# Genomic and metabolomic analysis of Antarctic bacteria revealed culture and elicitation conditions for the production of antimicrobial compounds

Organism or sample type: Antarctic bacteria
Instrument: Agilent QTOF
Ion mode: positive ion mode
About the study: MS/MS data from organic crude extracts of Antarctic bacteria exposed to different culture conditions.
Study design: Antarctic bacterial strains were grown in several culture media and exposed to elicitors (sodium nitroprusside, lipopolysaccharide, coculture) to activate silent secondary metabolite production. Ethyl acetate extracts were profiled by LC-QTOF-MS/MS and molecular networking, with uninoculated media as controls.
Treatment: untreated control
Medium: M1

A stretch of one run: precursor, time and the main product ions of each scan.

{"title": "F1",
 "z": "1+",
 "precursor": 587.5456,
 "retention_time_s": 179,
 "peakList": [[166.041, 1], [587.547, 100]]}

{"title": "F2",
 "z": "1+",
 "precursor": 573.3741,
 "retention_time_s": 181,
 "peakList": [[294.097, 1], [318.125, 1], [319.197, 3], [329.169, 2], [337.312, 2], [349.189, 1], [508.344, 1], [509.355, 1], [573.375, 100]]}

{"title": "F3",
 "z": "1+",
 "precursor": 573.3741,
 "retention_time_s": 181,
 "peakList": [[113.017, 6], [141.126, 17], [212.067, 8], [235.092, 7], [251.195, 12], [257.211, 7], [289.119, 6], [291.187, 8], [307.321, 7], [319.189, 6], [327.164, 3], [329.181, 6], [341.298, 12], [376.319, 3], [380.343, 12], [454.333, 11], [493.119, 6], [510.363, 10], [529.364, 11], [549.405, 5], [570.575, 9], [573.375, 100]]}

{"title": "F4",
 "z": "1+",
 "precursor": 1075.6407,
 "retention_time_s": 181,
 "peakList": [[136.167, 1], [617.780, 1], [691.455, 2], [760.912, 1], [870.200, 1], [949.930, 2], [981.348, 1], [1001.485, 2], [1007.009, 3], [1069.686, 1], [1072.006, 3], [1075.639, 100]]}

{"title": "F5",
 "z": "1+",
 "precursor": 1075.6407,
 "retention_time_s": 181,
 "peakList": [[375.066, 3], [400.156, 4], [420.847, 2], [514.244, 2], [616.494, 2], [632.252, 1], [633.249, 3], [669.529, 1], [735.591, 1], [786.454, 1], [869.377, 2], [871.782, 2], [908.455, 2], [923.617, 2], [928.581, 3], [986.033, 3], [1024.951, 1], [1032.554, 2], [1053.005, 2], [1068.479, 1], [1070.297, 1], [1075.642, 100]]}

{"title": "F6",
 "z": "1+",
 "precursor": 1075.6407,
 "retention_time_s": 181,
 "peakList": [[198.012, 3], [256.119, 4], [333.157, 2], [465.212, 4], [600.256, 2], [604.260, 2], [604.305, 5], [683.431, 2], [713.453, 1], [730.414, 1], [882.545, 2], [910.571, 2], [928.545, 6], [929.554, 2], [996.404, 2], [1014.527, 2], [1019.680, 2], [1033.437, 1], [1048.641, 2], [1061.672, 2], [1072.991, 1], [1075.635, 100]]}

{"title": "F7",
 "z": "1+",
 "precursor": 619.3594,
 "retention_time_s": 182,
 "peakList": [[266.043, 1], [619.362, 100]]}

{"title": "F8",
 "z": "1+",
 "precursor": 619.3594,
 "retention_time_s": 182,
 "peakList": [[69.031, 3], [77.037, 1], [81.069, 1], [85.027, 4], [108.011, 2], [142.135, 1], [291.152, 1], [391.157, 1], [499.304, 3], [500.311, 2], [585.531, 2], [619.363, 100]]}

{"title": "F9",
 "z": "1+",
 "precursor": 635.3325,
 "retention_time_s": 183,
 "peakList": [[87.047, 3], [97.098, 2], [300.075, 4], [301.130, 3], [500.942, 6], [505.363, 4], [507.161, 2], [623.060, 3], [631.550, 1], [635.333, 100]]}

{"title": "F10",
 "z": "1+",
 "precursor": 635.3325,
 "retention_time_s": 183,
 "peakList": [[87.043, 31], [299.267, 3], [309.274, 10], [319.209, 4], [591.435, 7], [603.404, 10], [609.104, 2], [620.383, 17], [631.472, 2], [635.332, 100]]}

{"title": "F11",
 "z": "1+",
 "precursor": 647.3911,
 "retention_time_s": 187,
 "peakList": [[69.031, 1], [81.073, 1], [89.056, 1], [105.072, 1], [111.042, 1], [113.060, 1], [121.068, 1], [121.101, 1], [145.060, 1], [249.103, 2], [249.122, 1], [283.264, 1], [391.147, 2], [393.135, 1], [527.333, 1], [647.393, 100]]}

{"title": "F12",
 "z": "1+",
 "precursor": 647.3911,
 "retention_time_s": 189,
 "peakList": [[221.136, 1], [227.118, 1], [279.135, 1], [401.253, 2], [451.466, 1], [456.321, 1], [524.366, 1], [551.086, 1], [645.871, 1], [647.391, 100]]}

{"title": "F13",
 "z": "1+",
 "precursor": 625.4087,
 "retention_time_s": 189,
 "peakList": [[57.034, 6], [105.069, 100], [105.123, 3], [106.067, 11], [296.862, 6], [322.045, 2], [385.294, 3], [386.283, 4], [453.003, 6], [505.346, 4], [519.332, 4], [609.593, 3], [625.403, 40]]}

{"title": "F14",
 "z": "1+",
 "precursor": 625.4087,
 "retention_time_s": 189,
 "peakList": [[79.050, 5], [103.052, 5], [105.069, 100], [106.072, 12], [111.044, 4], [121.064, 3], [127.038, 3], [137.130, 2], [501.321, 2]]}

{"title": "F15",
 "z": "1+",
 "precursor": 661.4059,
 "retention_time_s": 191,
 "peakList": [[222.138, 4], [265.954, 4], [309.148, 3], [309.282, 2], [507.342, 3], [658.276, 1], [658.676, 1], [659.244, 1], [661.407, 100]]}

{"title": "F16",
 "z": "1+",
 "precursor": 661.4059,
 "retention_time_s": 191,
 "peakList": [[57.067, 6], [81.069, 5], [175.125, 3], [217.195, 7], [243.094, 5], [295.185, 5], [311.313, 5], [354.365, 9], [383.141, 14], [413.362, 4], [435.233, 5], [439.189, 8], [439.221, 5], [443.301, 9], [495.269, 17], [495.347, 3], [496.271, 13], [565.359, 4], [625.559, 6], [626.554, 3], [644.738, 4], [661.403, 100]]}

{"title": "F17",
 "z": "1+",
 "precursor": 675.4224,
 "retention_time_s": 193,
 "peakList": [[616.773, 1], [675.427, 100]]}

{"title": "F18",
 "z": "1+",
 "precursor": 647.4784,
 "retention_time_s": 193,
 "peakList": [[81.066, 37], [109.099, 27], [123.113, 36], [135.115, 30], [137.131, 31], [163.141, 39], [187.074, 67], [189.166, 31], [193.119, 26], [211.067, 26], [225.089, 99], [226.093, 63], [227.103, 86], [251.104, 70], [283.168, 29], [307.168, 53], [321.192, 41], [331.182, 27], [368.835, 38], [391.206, 100], [455.303, 33], [457.304, 29]]}

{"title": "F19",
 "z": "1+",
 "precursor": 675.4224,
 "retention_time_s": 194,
 "peakList": [[675.425, 100], [675.610, 1]]}

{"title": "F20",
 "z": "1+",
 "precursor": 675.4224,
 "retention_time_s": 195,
 "peakList": [[438.278, 1], [675.425, 100]]}

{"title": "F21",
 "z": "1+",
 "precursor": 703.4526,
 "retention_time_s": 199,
 "peakList": [[57.033, 12], [123.113, 3], [320.180, 1], [331.240, 5], [365.226, 4], [395.237, 5], [419.278, 5], [422.423, 6], [450.466, 7], [503.317, 7], [513.981, 4], [570.403, 2], [608.384, 6], [611.904, 12], [652.101, 3], [663.461, 2], [663.506, 1], [669.594, 5], [700.557, 2], [703.461, 100]]}

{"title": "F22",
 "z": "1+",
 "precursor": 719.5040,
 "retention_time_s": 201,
 "peakList": [[59.060, 2], [64.976, 2], [89.057, 2], [117.088, 1], [187.093, 1], [353.212, 2], [358.311, 1], [359.299, 1], [385.807, 1], [435.235, 55], [436.234, 13], [437.237, 3], [453.260, 3], [516.346, 1], [638.594, 1], [704.779, 1], [719.508, 100]]}

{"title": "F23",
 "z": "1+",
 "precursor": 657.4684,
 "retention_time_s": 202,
 "peakList": [[226.801, 1], [286.123, 1], [317.175, 1], [373.208, 1], [459.340, 1], [601.714, 1], [619.477, 2], [654.469, 1], [657.471, 100]]}

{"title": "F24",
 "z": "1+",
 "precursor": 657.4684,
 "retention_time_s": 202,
 "peakList": [[152.926, 1], [261.112, 1], [317.174, 6], [324.326, 1], [341.299, 1], [373.191, 1], [601.420, 1], [654.627, 1], [657.469, 100]]}

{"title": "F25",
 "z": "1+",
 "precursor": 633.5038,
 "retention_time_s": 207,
 "peakList": [[59.049, 2], [124.162, 1], [321.241, 5], [378.250, 1], [591.487, 1], [599.551, 2], [616.627, 1], [633.505, 100]]}

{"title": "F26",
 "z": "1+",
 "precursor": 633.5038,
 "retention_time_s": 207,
 "peakList": [[55.052, 12], [70.064, 4], [81.027, 16], [85.104, 4], [87.041, 10], [107.082, 4], [153.085, 4], [213.087, 9], [215.104, 6], [313.172, 4], [319.228, 8], [321.252, 6], [329.264, 3], [339.293, 7], [341.300, 6], [356.333, 5], [377.260, 4], [426.206, 6], [589.387, 3], [599.546, 5], [621.045, 6], [633.505, 100]]}

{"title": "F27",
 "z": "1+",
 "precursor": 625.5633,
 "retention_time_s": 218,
 "peakList": [[57.069, 1], [71.090, 1], [86.098, 1], [97.100, 1], [285.232, 1], [345.195, 2], [436.495, 1], [474.402, 1], [625.564, 100]]}

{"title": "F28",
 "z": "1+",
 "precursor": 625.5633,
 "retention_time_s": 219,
 "peakList": [[201.002, 1], [211.201, 1], [625.567, 100]]}

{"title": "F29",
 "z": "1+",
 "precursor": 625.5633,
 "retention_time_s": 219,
 "peakList": [[59.047, 1], [320.297, 1], [345.207, 1], [625.565, 100]]}

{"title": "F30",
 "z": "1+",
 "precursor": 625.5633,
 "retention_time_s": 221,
 "peakList": [[88.076, 1], [625.567, 100]]}

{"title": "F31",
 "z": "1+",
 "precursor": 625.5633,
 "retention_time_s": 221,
 "peakList": [[313.280, 1], [623.296, 2], [625.566, 100]]}

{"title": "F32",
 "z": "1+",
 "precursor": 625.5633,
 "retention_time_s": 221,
 "peakList": [[83.081, 1], [97.102, 1], [235.136, 1], [249.183, 2], [307.310, 1], [324.319, 1], [336.658, 1], [555.902, 1], [621.785, 1], [625.564, 100]]}

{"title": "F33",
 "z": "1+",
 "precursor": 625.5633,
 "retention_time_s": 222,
 "peakList": [[622.622, 1], [625.565, 100]]}

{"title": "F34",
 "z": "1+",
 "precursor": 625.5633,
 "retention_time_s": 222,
 "peakList": [[623.961, 1], [625.563, 100]]}

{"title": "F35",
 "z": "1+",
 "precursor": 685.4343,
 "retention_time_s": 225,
 "peakList": [[292.026, 1], [685.440, 100]]}

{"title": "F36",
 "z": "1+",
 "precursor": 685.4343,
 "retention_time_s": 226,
 "peakList": [[685.117, 1], [685.334, 1], [685.436, 100]]}

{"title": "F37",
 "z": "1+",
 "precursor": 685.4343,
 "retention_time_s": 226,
 "peakList": [[273.199, 1], [685.441, 100]]}

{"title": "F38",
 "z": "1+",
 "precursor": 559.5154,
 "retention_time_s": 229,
 "peakList": [[557.086, 1], [559.518, 100]]}

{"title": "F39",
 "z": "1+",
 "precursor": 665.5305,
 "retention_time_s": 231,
 "peakList": [[57.032, 7], [58.072, 2], [95.083, 2], [98.108, 3], [211.952, 3], [311.293, 3], [328.072, 3], [336.325, 4], [337.324, 5], [384.138, 4], [410.289, 5], [440.194, 1], [441.210, 3], [496.267, 4], [497.263, 6], [553.332, 3], [629.586, 1], [632.557, 1], [661.581, 1], [665.531, 100]]}

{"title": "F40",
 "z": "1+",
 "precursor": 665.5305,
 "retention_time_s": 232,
 "peakList": [[241.079, 2], [283.256, 1], [496.277, 1], [552.329, 1], [557.060, 1], [609.383, 1], [610.389, 1], [665.531, 100]]}

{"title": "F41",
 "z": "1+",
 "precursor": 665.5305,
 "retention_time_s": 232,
 "peakList": [[255.937, 1], [311.277, 1], [412.359, 1], [497.271, 1], [553.345, 1], [661.332, 1], [662.168, 1], [665.531, 100]]}

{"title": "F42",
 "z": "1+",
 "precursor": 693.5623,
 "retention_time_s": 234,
 "peakList": [[201.056, 1], [362.119, 1], [456.233, 1], [685.381, 1], [693.567, 100]]}

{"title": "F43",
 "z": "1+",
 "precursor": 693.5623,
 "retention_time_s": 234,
 "peakList": [[73.077, 1], [101.093, 1], [377.331, 1], [440.258, 1], [693.566, 100]]}

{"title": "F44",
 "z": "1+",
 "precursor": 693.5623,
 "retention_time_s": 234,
 "peakList": [[69.069, 1], [87.044, 1], [252.168, 1], [269.203, 1], [311.285, 2], [311.308, 1], [312.157, 1], [321.332, 2], [409.289, 1], [437.307, 1], [439.332, 1], [547.490, 1], [690.522, 1], [691.973, 1], [693.567, 100]]}

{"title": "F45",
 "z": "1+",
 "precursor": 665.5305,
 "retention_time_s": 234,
 "peakList": [[313.210, 4], [323.778, 1], [370.324, 2], [552.347, 4], [658.944, 1], [665.534, 100]]}

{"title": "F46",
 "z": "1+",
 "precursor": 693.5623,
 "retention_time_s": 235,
 "peakList": [[493.988, 1], [533.327, 1], [693.566, 100]]}

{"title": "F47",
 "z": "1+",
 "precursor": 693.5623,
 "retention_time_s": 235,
 "peakList": [[371.330, 1], [693.568, 100]]}

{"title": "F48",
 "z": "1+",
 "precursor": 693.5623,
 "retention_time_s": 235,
 "peakList": [[57.071, 5], [84.078, 1], [198.981, 1], [311.308, 1], [409.303, 2], [437.323, 4], [621.600, 1], [625.561, 3], [627.577, 1], [689.559, 1], [693.563, 100]]}

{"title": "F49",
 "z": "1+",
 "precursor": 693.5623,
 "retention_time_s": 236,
 "peakList": [[513.902, 1], [693.566, 100]]}

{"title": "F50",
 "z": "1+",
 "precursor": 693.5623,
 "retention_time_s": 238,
 "peakList": [[107.964, 3], [130.155, 4], [317.844, 1], [417.808, 1], [637.725, 2], [640.279, 2], [693.562, 100]]}

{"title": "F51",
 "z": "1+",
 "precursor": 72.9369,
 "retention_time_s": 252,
 "peakList": [[53.937, 33], [55.933, 41], [56.944, 100], [57.938, 34], [72.936, 40]]}
